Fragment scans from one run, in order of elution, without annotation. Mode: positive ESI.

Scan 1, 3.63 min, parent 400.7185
  m/z (Th)      Abund
---------------------
   84.0882         19
   86.1029         30
  110.0757         33
  116.0754         16
  129.1037         52
  132.1063         13
  136.0784         40
  141.1065         15
  143.1212         36
  147.0775         16
  147.1151         17
  155.0839         20
  156.0794         15
  159.0878         16
  170.0937         49
  171.1111         14
  175.1193         19
  183.1472         14
  185.0928         14
  185.1643         21
  186.1259         15
  187.0862         13
  189.1236         12
  199.1845         22
  201.1247         33
  211.1438         12
  229.1549        100
  230.1590         14
  244.1624         16
  247.1440         12
  251.1544         12
  258.1615         14
  281.1249         20
  286.1695         15
  299.1335         24
  352.1753         11

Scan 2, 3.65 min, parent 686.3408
  m/z (Th)      Abund
---------------------
  136.0753         16
  175.1079         29
  183.1490         16
  203.1019         48
  215.1381         19
  229.1160         29
  229.1545         99
  230.1587         18
  242.1116         29
  242.1508         28
  243.1336         23
  244.1642         19
  257.1235         20
  260.1234         58
  279.1334        100
  302.1500         21
  330.2031         22
  345.2134         45
  346.2179         18
  355.1927         17
  371.2364         18
  373.2107         61
  454.2539         19
  455.2609         47
  456.2552         23
  459.2103         31
  466.2959         27
  472.2383         21
  472.2735         44
  565.3710         18
  568.3464         30
  672.2958         16
  683.4214         18
  684.3651         33
  684.4214         47
  686.3392         40

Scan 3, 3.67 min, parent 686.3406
  m/z (Th)      Abund
---------------------
  136.0858         16
  156.0792         24
  172.1107         14
  175.1092         17
  203.1040         74
  215.1405         40
  228.1323         17
  229.1534         65
  230.1117         18
  242.1129         43
  243.1363         30
  244.1283         19
  260.1232         73
  263.1447         18
  272.1631         17
  279.1320         55
  280.1432         22
  345.2127         98
  356.1960         23
  359.1922         22
  373.2061        100
  374.2101         34
  375.2144         18
  454.2503         20
  455.2623         35
  459.2211         23
  472.2326         21
  472.2760         41
  557.2631         23
  568.3406         26
  571.2493         16
  585.3637         24
  672.2973         23
  683.3586         31
  683.4121         26
  684.4109         53

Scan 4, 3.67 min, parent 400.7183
  m/z (Th)      Abund
---------------------
   84.0847         28
   86.1016         55
  110.0755         46
  124.0896         20
  127.0906         12
  129.1059         49
  136.0784         26
  141.1059         12
  143.1199         44
  147.0794         17
  147.1168         15
  155.0833         24
  156.0799         12
  157.0953         15
  169.1001         12
  170.0947         57
  171.1153         22
  175.1196         24
  183.1512         27
  185.1660         87
  187.1429         15
  189.1240         13
  195.0868         11
  199.1107         18
  199.1807         21
  201.1224         19
  211.1453         11
  212.1055         19
  213.1593         18
  214.1200         21
  229.1548        100
  230.1586         17
  244.1652         17
  281.1266         14
  288.1978         12
  299.1358         25

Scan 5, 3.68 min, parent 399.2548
  m/z (Th)      Abund
---------------------
   84.0867         20
   86.1022         48
  110.0752         52
  116.0735         19
  120.0846         14
  124.0905         28
  127.0921         14
  129.1033         70
  130.0520         14
  136.0791         27
  143.1198         38
  147.0780         19
  155.0830         42
  156.0792         22
  158.0924         17
  167.0846         16
  170.0936         46
  171.1152         16
  175.1204         27
  183.1514         23
  185.1680         73
  189.1249         21
  199.1811         30
  201.1238         34
  211.1487         16
  212.1031         36
  213.1559         15
  227.1030         20
  227.1748         21
  229.1169         13
  229.1554        100
  230.1600         14
  244.1664         28
  281.1243         18
  299.1336         33
  325.1868         13

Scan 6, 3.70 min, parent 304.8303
  m/z (Th)      Abund
---------------------
   84.0863         15
   86.1025         14
  102.0619          7
  110.0757        100
  111.0776         16
  111.0962          7
  120.0846         13
  129.1054         53
  130.0889         22
  136.0793         14
  138.0684          8
  140.0828         10
  141.0674          9
  143.1214         13
  146.0620         11
  147.1196         18
  155.0881          7
  156.0798         15
  157.0777          7
  164.1195         13
  166.0622         28
  175.1195         26
  176.1190          9
  178.1362         13
  187.1458          6
  188.0669          8
  196.1392          6
  207.0864         10
  209.0940          6
  209.1382         18
  220.1097         10
  223.1546         16
  237.1329         35
  238.1477          7
  253.0945          7
  258.1509          9

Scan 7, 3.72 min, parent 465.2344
  m/z (Th)      Abund
---------------------
   86.1010         20
  110.0739         23
  120.0839        100
  121.0863          7
  129.1057         20
  130.0703         13
  130.0865         14
  136.0778         10
  141.1041          9
  143.1206         28
  147.0812          9
  147.1155          9
  148.0612         19
  156.0793         11
  157.0986         10
  159.0798          8
  159.0955         10
  167.0822         10
  169.1006         10
  171.1129          9
  173.1293          8
  185.1669          7
  199.1091          8
  199.1810          8
  201.1247         18
  209.0913          8
  213.0871          7
  215.1047          8
  217.0840          8
  223.1547          7
  227.1061          9
  244.1342          8
  244.1657          9
  249.1227          8
  263.1393          8
  295.1307         22

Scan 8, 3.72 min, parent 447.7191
  m/z (Th)      Abund
---------------------
   84.0863         23
   86.1018         33
  110.0750         45
  120.0854         77
  129.1063         51
  132.0855         17
  136.0811         14
  141.1060         15
  143.1190         25
  147.1156         19
  156.0815         34
  157.1348         16
  167.0834         15
  167.0985         18
  173.0940         15
  173.1283         19
  185.1290         20
  185.1668         21
  187.1070         16
  187.1449         56
  195.0911         60
  197.1322         19
  201.1262         45
  213.1589         20
  214.1176         17
  215.1404         39
  223.1544         21
  226.1246         15
  235.1096         17
  235.1498         17
  243.1368         15
  244.1288        100
  245.1375         16
  253.1288         17
  281.1126         27
  326.1778         17

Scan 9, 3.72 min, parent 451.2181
  m/z (Th)      Abund
---------------------
   84.0867         13
   86.1031         18
   91.0588          8
  102.0584          9
  103.0592          7
  104.0553          6
  110.0750         34
  120.0843        100
  121.0851          8
  129.1045         17
  130.0696          6
  136.0777         10
  141.1068          8
  143.1207         40
  147.0482         18
  147.1136          7
  155.0875          6
  156.0781         12
  157.1382          7
  159.0896          9
  163.0436          5
  167.0889          7
  169.1006          6
  178.0629          8
  183.1130          7
  187.1438          7
  195.0887         14
  199.1093          7
  201.1274         13
  211.1472          5
  213.0855          7
  215.1423          6
  220.1001          7
  249.0938          6
  258.1438          5
  290.1624          6

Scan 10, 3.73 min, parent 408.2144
  m/z (Th)      Abund
---------------------
   84.0498         14
   84.0870         33
   86.1017         35
  102.0622         15
  103.0600         18
  110.0766        100
  112.0895         17
  120.0854         81
  125.0733         21
  129.1073         64
  130.0534         16
  130.0893         32
  141.1035         13
  147.0794         14
  147.1139         34
  155.0840         25
  166.0883         16
  167.0961         19
  167.1203         17
  168.1044         13
  169.1346         18
  175.1197         25
  183.1260         21
  185.0904         14
  187.1056         22
  197.1317         22
  198.1290         13
  201.1209         18
  212.1045         19
  213.0867         24
  215.1378         18
  224.1363         14
  231.1078         15
  255.1147         14
  272.1309         15
  272.1642         19

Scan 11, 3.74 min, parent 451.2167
  m/z (Th)      Abund
---------------------
   84.0870          8
   86.1011         18
  102.0599          7
  103.0597          5
  110.0750         24
  115.0917          6
  120.0838        100
  121.0847         11
  127.0892          7
  129.1041         30
  130.1045          4
  136.0766         10
  143.1208         36
  147.0481         13
  147.1136          7
  150.0631          6
  156.0781          7
  157.1330          5
  159.0908          7
  163.0389         10
  166.0637          4
  167.0911          4
  167.1203          4
  171.1135          6
  175.1229          5
  183.1122          5
  185.0938          5
  187.1448          7
  195.0874         12
  199.1047          5
  201.1246          9
  204.1029          7
  213.1233          6
  215.1407          5
  235.1223          5
  281.1067          5

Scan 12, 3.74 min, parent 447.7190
  m/z (Th)      Abund
---------------------
   86.1015         34
  102.0602         13
  110.0760         40
  120.0848         64
  129.1050         46
  130.0883         14
  136.0753         21
  143.1207         45
  155.0833         24
  156.0784         36
  159.0886         12
  167.0951         25
  169.1332         12
  171.1137         23
  173.1292         25
  178.0648         25
  181.0958         13
  183.1116         13
  187.1447         15
  195.0902         80
  197.1332         13
  199.1817         23
  201.1273         25
  214.1165         13
  215.1363         27
  221.1289         14
  223.1552         15
  229.1530         27
  244.1294        100
  244.1690         13
  245.1319         14
  251.1452         15
  263.1512         14
  281.1106         31
  308.1732         22
  315.2000         13

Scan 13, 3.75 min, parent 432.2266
  m/z (Th)      Abund
---------------------
   84.0879         27
   86.1008         26
  101.0747         17
  110.0769         71
  120.0838         22
  129.1045         64
  130.0886         35
  132.1044         27
  136.0814         20
  143.1200         24
  147.1120         29
  156.0779         24
  159.0896         16
  171.1141         16
  173.0945         18
  183.1121         15
  183.1495         16
  185.1670        100
  187.1098         24
  187.1471         35
  197.1268         15
  199.1079         37
  199.1808         20
  200.1374         28
  201.1266         43
  204.1357         50
  213.0864         20
  213.1605         15
  215.1397         40
  227.1051         80
  229.1152         18
  237.1325         17
  243.1328         23
  301.1512         19
  318.1763         44
  329.1814         15

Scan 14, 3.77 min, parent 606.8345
  m/z (Th)      Abund
---------------------
  101.0748         10
  129.1050         28
  136.0820         10
  147.0766         12
  173.0940         12
  177.0566         10
  187.1087        100
  187.1426         13
  201.1223         17
  211.1508         12
  213.1669         14
  215.1371         21
  217.1176         16
  226.1194         12
  229.1522         33
  230.1528         30
  243.1302         13
  244.1312         71
  245.1293         30
  247.1286         13
  249.1126         10
  260.1576          9
  261.1534         10
  263.1425         11
  272.1653         16
  300.1690         10
  315.2065         13
  331.1355         10
  343.1586         11
  344.1737         10
  361.1799         11
  391.1978         24
  585.3204         10
  588.2529         10
  604.3560         12
  606.8360         30

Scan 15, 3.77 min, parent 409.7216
  m/z (Th)      Abund
---------------------
   84.0861         19
   86.1027         42
  102.0583         19
  110.0758         42
  116.0741         24
  120.0838         48
  129.0674         21
  129.1043        100
  130.0876         30
  136.0794         35
  147.1146         18
  155.0869         17
  156.0791         33
  157.1344         16
  159.0938         18
  167.0949         21
  173.0947         27
  175.1210         32
  185.0950         26
  187.1105         22
  189.0852         23
  197.1306         35
  199.1098         26
  201.1217         23
  207.1170         18
  211.1475         18
  213.0912         21
  215.1395         19
  229.1157         17
  235.1151         17
  244.1647         29
  245.0781         19
  255.1438         23
  272.1729         22
  294.1735         17
  311.1746         15

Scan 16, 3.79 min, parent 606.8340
  m/z (Th)      Abund
---------------------
   86.1018         17
  129.1060         79
  147.0798         15
  147.1149         21
  173.1305         13
  187.1080        100
  187.1461         23
  188.1120         23
  200.1359         13
  201.1278         20
  203.0632         14
  203.1040         27
  214.1219         15
  215.1414         38
  227.1022         21
  229.1141         13
  229.1563         31
  230.1184         18
  230.1544         38
  231.1024         15
  243.1352         14
  244.0956         17
  244.1285         72
  245.1112         16
  245.1308         18
  247.1247         15
  258.1097         18
  288.1517         14
  316.1518         15
  341.1831         15
  344.1997         14
  357.1721         14
  359.2008         14
  571.3007         18
  604.2804         15
  604.3309         23

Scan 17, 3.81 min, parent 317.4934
  m/z (Th)      Abund
---------------------
   84.0506          3
   84.0860         13
   86.1018         22
   93.0493          4
   95.0630          3
  102.0609          4
  110.0757        100
  111.0801          7
  120.0847         11
  129.1040         17
  130.0887          8
  131.0842         15
  136.0863          4
  141.1086          3
  147.1154          8
  156.0781         28
  157.0641          5
  157.0790          6
  157.1381          7
  159.0932          4
  166.0618          4
  175.0692          4
  175.1185          7
  178.1335          3
  181.1084         13
  183.1129          4
  192.0774          3
  195.1145          3
  201.1234          7
  209.1034         12
  223.1525          3
  226.1236          4
  227.1125         13
  237.1269          4
  244.1261          4
  251.1469          5

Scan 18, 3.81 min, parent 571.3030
  m/z (Th)      Abund
---------------------
   86.1009         46
  102.0574         27
  110.0759         42
  129.1058         66
  130.0903         20
  136.0769         34
  147.1185         26
  156.0756         25
  171.1143         19
  173.1278         19
  175.1193         27
  185.1646         32
  200.1373         27
  201.0877         19
  201.1232         33
  205.0936         19
  211.1420         26
  213.1200         22
  213.1599         24
  215.1402         35
  217.0805         25
  226.1539         24
  227.0993         24
  229.1189         19
  229.1596         19
  235.1157         23
  243.1305         20
  244.1660         77
  270.1483         22
  410.2637         18
  428.2809         28
  446.2929         22
  460.2497         21
  513.2964         27
  553.2922         58
  571.3023        100

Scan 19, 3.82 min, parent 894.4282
  m/z (Th)      Abund
---------------------
  127.0436         13
  147.1118          8
  187.0653         10
  195.0853         13
  201.1246          9
  204.0864          9
  214.1223         10
  229.1558         14
  244.0923          9
  244.1294         21
  245.1265          8
  263.1377         11
  273.1314          9
  308.1719         17
  311.1764          9
  401.1766          9
  417.2309          8
  423.2010         12
  436.2440          9
  438.2443         12
  457.2432         11
  478.2608         11
  482.2643          8
  513.3018        100
  514.3011         23
  516.2966          8
  538.2191         23
  605.3201         10
  623.3199         28
  651.3099         73
  652.3116         26
  653.3061          8
  891.4685         13
  891.5244          9
  892.4434          9
  892.5159         13

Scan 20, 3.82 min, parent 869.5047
  m/z (Th)      Abund
---------------------
  129.1080         13
  201.1290          9
  270.1061          9
  272.1581         22
  341.2082         11
  344.1541         33
  350.1715         10
  398.1668         18
  398.2437         10
  429.2073          9
  440.2769          9
  467.2619         19
  472.2403          9
  481.2759          9
  485.2702         14
  486.2693         10
  497.2341         14
  499.2801         10
  513.2977        100
  514.2995         21
  515.3062         10
  554.3182          9
  570.3156          9
  571.2951         16
  580.3384         42
  581.3380         13
  598.3583         30
  599.3636         16
  628.3289         42
  629.3293         15
  657.3564         15
  700.3798          9
  739.3557         14
  867.4561         11
  867.5106          9
  869.5101         61

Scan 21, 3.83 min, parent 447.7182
  m/z (Th)      Abund
---------------------
   86.1013         14
  102.0616          8
  110.0748         38
  120.0828         12
  127.0909          8
  129.1039         21
  136.0762          8
  150.0692          7
  155.0837         31
  156.0798         15
  167.0951         33
  169.1026          7
  173.1303          9
  178.0628         22
  186.1225          8
  187.1443          7
  195.0885        100
  196.0914         16
  197.1279         12
  201.1244          7
  213.0996          8
  214.1196         17
  223.1539         11
  228.0490         45
  235.1146          7
  244.1292         98
  245.1338          8
  251.1498          7
  256.0410         10
  263.1458          7
  270.1147          7
  274.0541         28
  308.1683         25
  344.1446          7
  383.2022          8
  423.1962         14

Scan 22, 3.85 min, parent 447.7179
  m/z (Th)      Abund
---------------------
   84.0865         14
   86.1012         19
  110.0752         44
  120.0833         21
  127.0900          8
  129.1043         27
  136.0777          7
  147.0800          8
  155.0834         31
  156.0794         17
  167.0941         27
  169.1350          9
  178.0594         14
  187.1433         11
  195.0893         97
  196.0924          8
  197.1316         14
  201.1258         13
  213.1014          8
  214.1191         28
  215.1379         13
  228.0474         27
  235.1165         10
  244.1281        100
  244.1624          8
  245.1308         11
  251.1487         13
  256.0419         11
  263.1487         11
  270.1169         17
  274.0525         28
  290.1583          7
  308.1708         31
  344.1436          8
  383.2022          8
  423.1972         21

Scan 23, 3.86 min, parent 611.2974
  m/z (Th)      Abund
---------------------
  110.0753         11
  120.0703          7
  129.1051          9
  136.0798         12
  146.0694          7
  155.0837         17
  156.0774         10
  185.1650          6
  187.1090         12
  201.1226         10
  203.2234          6
  208.0635          7
  213.0868         11
  213.1685          7
  215.1382         20
  217.0836          8
  221.0812          7
  226.1209         12
  226.1609          7
  228.1331          8
  229.1535         14
  243.1322          8
  244.1285        100
  244.1653         10
  245.1314         15
  301.0677         10
  316.1468          8
  323.1804          6
  379.2137          7
  417.2059          6
  428.2437          9
  462.2583         12
  466.2515         12
  479.2610          6
  513.3004         15
  514.3052          8

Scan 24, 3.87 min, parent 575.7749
  m/z (Th)      Abund
---------------------
  116.0757          9
  129.1040         24
  156.0759          9
  173.1290         17
  185.1645         11
  186.0859         15
  187.1099         45
  187.1437         10
  201.1245          9
  203.1068         17
  213.0875         13
  215.1394         15
  217.0783          9
  217.1175         10
  217.1347          9
  221.1247          9
  227.1039         11
  228.1335         20
  231.0971         15
  243.1330         14
  244.0955          8
  244.1306        100
  244.1641         11
  245.1142          9
  249.1615         15
  270.1424         15
  292.1527          9
  293.1496         11
  314.1679         10
  327.1930          9
  341.2193         13
  370.1678          8
  389.2147         11
  448.2465          8
  472.2695          8
  513.2994         15

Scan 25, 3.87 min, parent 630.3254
  m/z (Th)      Abund
---------------------
  129.1075         10
  136.0769         12
  157.1350         13
  159.0963         19
  173.0938         14
  173.1284         13
  187.1077         18
  197.1290         12
  201.1254         14
  204.0866         10
  211.1490         11
  214.1246         14
  217.1340         12
  228.1371         12
  229.1230         11
  229.1567         22
  230.1172         11
  245.1139        100
  246.1155         14
  272.1692         12
  276.1353          9
  315.1251         11
  328.1534         15
  367.2424         12
  371.1859         13
  376.1847         10
  378.2433         16
  380.2136         13
  387.2152         10
  414.2355          9
  462.2626         26
  463.2735         13
  466.2682         10
  484.2704         11
  627.3837         10
  630.3281         20

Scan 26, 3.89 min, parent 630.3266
  m/z (Th)      Abund
---------------------
  126.0273          7
  129.1057         16
  147.0759          6
  155.0847          8
  173.0937         11
  173.1289          7
  177.0518         11
  185.1324          6
  185.1582          7
  187.1060         20
  201.1251          9
  213.1235          7
  214.1282          7
  215.1358         11
  217.1353          6
  227.1016          6
  229.1189         14
  229.1541         20
  244.0926          8
  244.1316          8
  244.1672          8
  245.1121        100
  246.1163         17
  272.1591          6
  300.1522          8
  337.2537          6
  358.2077          6
  370.2087          7
  376.1530          8
  462.2617          8
  463.2169          6
  466.2570          6
  480.2691          6
  628.2985          8
  628.3978          6
  630.3180         11

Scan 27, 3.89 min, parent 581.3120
  m/z (Th)      Abund
---------------------
   86.1039         11
  102.0608         10
  110.0778         11
  120.0843         14
  129.1053         25
  173.0917         16
  187.1095         19
  197.1310         10
  201.1257         17
  215.1389        100
  225.1191         10
  227.1765         11
  228.1317         14
  229.1161         13
  229.1591         12
  230.0775         52
  231.0988         10
  242.1148         17
  242.1463         23
  243.1315         45
  251.1505         31
  272.1568         11
  286.1500         12
  308.1603         14
  326.1724         41
  331.1956         10
  343.1631         12
  344.1809         15
  355.1936         21
  379.2014         20
  397.2061         29
  413.2231         11
  462.2674         20
  492.2911         11
  563.2854         20
  579.3228         13

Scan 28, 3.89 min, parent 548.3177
  m/z (Th)      Abund
---------------------
   86.1029         45
  110.0772         54
  116.0748         24
  120.0858         18
  129.1047         52
  136.0828         29
  143.1189         20
  146.0835         23
  147.1149         17
  156.0786         57
  157.1367         16
  199.1823        100
  200.1894         21
  201.1240         26
  203.1022         25
  211.1433         29
  213.1230         27
  215.1388         56
  216.0984         17
  217.1165         17
  226.1529         28
  227.1727         68
  228.1747         30
  231.0955         26
  240.0991         17
  244.1621         37
  249.1269         22
  259.1660         59
  263.1390         39
  264.1398         19
  287.1589         55
  288.1581         17
  302.1301         17
  325.1864         19
  341.1951         21
  496.2730         18

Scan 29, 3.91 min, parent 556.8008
  m/z (Th)      Abund
---------------------
  110.0757         17
  120.0838         17
  129.1070         22
  136.0813         22
  157.0966         14
  157.1372         15
  173.0945         29
  173.1298         18
  175.1079         28
  185.1292         21
  187.1090         37
  199.1406         17
  201.1235         24
  203.1026         26
  213.0879         18
  213.1201         18
  215.1404         45
  216.1412         16
  217.0850         15
  228.1333         23
  229.0934         18
  229.1157         19
  229.1567         26
  230.1116         14
  243.1259         29
  244.1296         18
  244.1654         14
  314.2042         15
  328.1907         50
  344.1710         14
  462.2649         14
  463.2733         19
  480.2785         17
  554.2922         25
  555.2957         25
  556.7994        100

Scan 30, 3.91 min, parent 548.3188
  m/z (Th)      Abund
---------------------
   86.1007         36
  110.0743         17
  120.0822         23
  129.1042         29
  136.0786         15
  147.1174         16
  155.0831         13
  156.0783         27
  159.0930         23
  173.0909         17
  187.1078         17
  187.1452         20
  199.1810        100
  200.1837         12
  201.1053         16
  202.0843         16
  203.1012         23
  214.1191         13
  215.1398         32
  226.1457         12
  227.1739         69
  229.1545         14
  231.0980         21
  235.1188         19
  243.1407         15
  244.1684         23
  259.1614         39
  263.1391         33
  284.1223         14
  287.1555         21
  415.2226         16
  434.2328         13
  460.2445         18
  462.2681         18
  480.2707         18
  546.2933         14

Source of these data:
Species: Mus musculus
Acquired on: maXis 4G
Study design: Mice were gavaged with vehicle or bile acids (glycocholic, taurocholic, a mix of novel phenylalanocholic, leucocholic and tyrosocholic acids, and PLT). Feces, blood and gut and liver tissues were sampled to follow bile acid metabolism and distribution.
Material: jejunum
Treatment: taurocholic acid gavage
Extract: methanol-water (7:3)
Project: Bile acids gavage experiment
